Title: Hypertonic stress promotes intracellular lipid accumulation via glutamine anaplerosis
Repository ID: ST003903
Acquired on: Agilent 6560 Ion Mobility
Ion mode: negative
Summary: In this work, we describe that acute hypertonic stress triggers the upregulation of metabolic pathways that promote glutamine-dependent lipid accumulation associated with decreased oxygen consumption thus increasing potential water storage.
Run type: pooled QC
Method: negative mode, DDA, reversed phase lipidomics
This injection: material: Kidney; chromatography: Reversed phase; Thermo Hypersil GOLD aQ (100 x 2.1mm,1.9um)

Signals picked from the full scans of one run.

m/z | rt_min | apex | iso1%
1632.1896 | 13.00 | 7.8e3 | 99
1584.1502 | 13.00 | 6.9e3 | 110
592.5749 | 13.00 | 4.3e3 | -
859.5577 | 13.00 | 3.3e3 | -
1440.0766 | 13.01 | 1.1e4 | 87
1570.1519 | 13.01 | 7.8e3 | 87
1424.0459 | 13.01 | 4.9e3 | -
1554.1262 | 13.02 | 8.3e3 | -
824.5509 | 13.02 | 5.8e3 | -
1597.1558 | 13.02 | 5.7e3 | -
1512.0765 | 13.02 | 3.7e3 | -
1553.1048 | 13.02 | 3.6e3 | -
1456.0811 | 13.02 | 3.6e3 | -
1398.0283 | 13.02 | 3.4e3 | 83
1476.0845 | 13.03 | 9.1e3 | -
1505.1307 | 13.03 | 7.9e3 | -
906.5877 | 13.03 | 6.5e3 | 47
1450.0613 | 13.03 | 5.6e3 | 89
1489.1492 | 13.04 | 5.1e3 | -
1414.0595 | 13.04 | 3.3e3 | -
1494.1097 | 13.05 | 9.5e3 | -
1416.0769 | 13.05 | 8.1e3 | 86
1262.0381 | 13.05 | 5.8e3 | 92
1561.1268 | 13.05 | 5.4e3 | 58
591.5718 | 13.06 | 9.8e3 | -
648.4968 | 13.06 | 8.9e3 | 44
661.6126 | 13.06 | 3.9e3 | -
1515.1628 | 13.07 | 8.2e3 | 83
1558.1420 | 13.07 | 7.5e3 | -
1288.0533 | 13.07 | 6.8e3 | 93
1622.1686 | 13.07 | 5.6e3 | 88
1286.0399 | 13.07 | 3.5e3 | 85
165.0193 | 13.08 | 1.0e4 | -
594.5111 | 13.08 | 3.8e3 | 50
1479.1100 | 13.09 | 9.1e3 | -
1521.1259 | 13.09 | 7.0e3 | -
823.5568 | 13.09 | 6.1e3 | -
1390.0621 | 13.09 | 5.9e3 | 95
1454.1113 | 13.10 | 1.0e4 | 86
1300.0718 | 13.10 | 5.3e3 | 75
